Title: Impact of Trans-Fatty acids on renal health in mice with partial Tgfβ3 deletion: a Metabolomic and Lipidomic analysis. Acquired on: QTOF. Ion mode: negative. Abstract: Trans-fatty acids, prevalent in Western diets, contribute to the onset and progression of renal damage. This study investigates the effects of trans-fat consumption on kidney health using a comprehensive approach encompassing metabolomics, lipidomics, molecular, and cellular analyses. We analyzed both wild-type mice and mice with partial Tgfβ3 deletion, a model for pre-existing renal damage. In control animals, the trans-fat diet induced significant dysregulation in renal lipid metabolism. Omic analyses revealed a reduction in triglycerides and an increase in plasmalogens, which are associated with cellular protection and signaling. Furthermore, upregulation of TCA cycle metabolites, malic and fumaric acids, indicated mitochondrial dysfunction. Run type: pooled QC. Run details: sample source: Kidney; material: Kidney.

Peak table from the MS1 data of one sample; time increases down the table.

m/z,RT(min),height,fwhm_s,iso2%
606.038,26.24,1.1e3,16,-
336.859,26.27,1.5e3,9,-
276.897,26.27,1.1e3,32,-
638.959,26.27,1.0e3,427,-
248.884,26.27,1.0e3,14,-
336.878,26.29,1.2e3,7,-
104.955,26.29,9.6e2,18,-
327.184,26.29,9.5e2,46,-
644.850,26.31,1.2e3,420,-
97.946,26.31,1.1e3,58,-
411.880,26.31,1.0e3,68,-
290.985,26.31,9.3e2,91,-
616.982,26.34,9.3e2,17,-
710.967,26.34,9.2e2,55,-
324.991,26.36,9.2e2,37,-
250.941,26.37,1.0e3,58,-
321.895,26.37,9.3e2,20,-
229.917,26.39,9.6e2,6,-
712.836,26.39,9.5e2,31,-
458.864,26.39,9.3e2,15,-
160.976,26.41,2.1e3,8,-
174.997,26.42,1.0e3,53,-
472.835,26.44,1.3e3,360,-
906.945,26.44,1.0e3,232,-
233.930,26.46,1.1e3,15,-
524.848,26.47,1.5e3,542,-
274.863,26.47,1.3e3,79,-
219.951,26.49,1.4e3,9,-
838.942,26.52,1.7e3,461,-
92.902,26.52,1.2e3,105,-
308.859,26.52,1.1e3,137,-
131.968,26.52,9.6e2,20,-
336.864,26.54,1.6e3,19,-
995.938,26.56,2.0e3,690,-
385.981,26.56,1.5e3,22,-
340.985,26.56,1.1e3,30,-
505.803,26.56,1.0e3,225,-
116.986,26.57,1.4e3,79,-
375.951,26.57,1.1e3,16,-
344.863,26.57,1.0e3,40,-
256.935,26.59,1.0e3,9,-
310.860,26.59,9.4e2,12,-
428.977,26.59,9.3e2,15,-
355.028,26.61,1.4e3,13,-
373.954,26.62,2.1e3,19,-
254.933,26.62,1.5e3,24,-
328.955,26.62,1.0e3,11,-
305.862,26.64,1.2e3,49,-
248.888,26.64,1.1e3,9,-
476.829,26.66,1.1e3,49,-
226.966,26.67,3.4e3,715,-
336.859,26.69,1.4e3,12,-
608.807,26.69,1.1e3,70,-
123.878,26.71,1.6e3,204,-
96.939,26.71,1.4e3,335,-
489.827,26.71,1.2e3,126,-
950.945,26.72,1.1e3,645,-
507.874,26.72,9.3e2,40,-
392.884,26.74,1.1e3,86,-
200.986,26.74,9.3e2,24,-
219.967,26.76,1.3e3,23,-
856.949,26.76,1.1e3,302,-
229.917,26.76,9.6e2,30,-
336.868,26.77,1.4e3,13,-
412.984,26.77,1.2e3,7,-
233.945,26.77,1.2e3,52,-
574.968,26.77,9.7e2,17,-
122.931,26.79,1.6e3,486,-
374.986,26.79,1.0e3,59,-
305.916,26.79,9.5e2,67,-
191.930,26.81,1.5e3,57,-
236.928,26.81,1.3e3,104,-
124.934,26.81,9.1e2,39,-
243.890,26.84,1.0e3,23,-
324.991,26.84,9.5e2,35,-
426.970,26.86,2.0e3,318,-
473.284,26.86,1.5e3,226,-
178.953,26.86,1.0e3,12,-
228.964,26.86,1.0e3,26,-
128.933,26.87,1.3e3,689,-
468.832,26.87,1.0e3,68,-
246.936,26.87,9.7e2,58,-
152.900,26.89,1.4e3,203,-
248.885,26.89,1.0e3,28,-
339.876,26.89,9.6e2,9,-
303.882,26.91,9.8e2,52,-
188.933,26.92,2.1e3,61,-
188.947,26.92,2.0e3,68,-
305.865,26.96,1.2e3,6,-
325.906,26.96,1.0e3,13,-
336.860,26.97,1.7e3,20,-
265.971,26.97,1.1e3,65,-
162.839,27.01,2.2e3,469,-
188.940,27.02,1.7e3,4,-
540.819,27.02,1.1e3,29,-
303.914,27.04,9.5e2,21,-
926.949,27.06,9.3e2,82,-
162.933,27.06,9.2e2,7,-
393.172,27.07,1.7e3,711,-
250.982,27.09,1.0e3,30,-
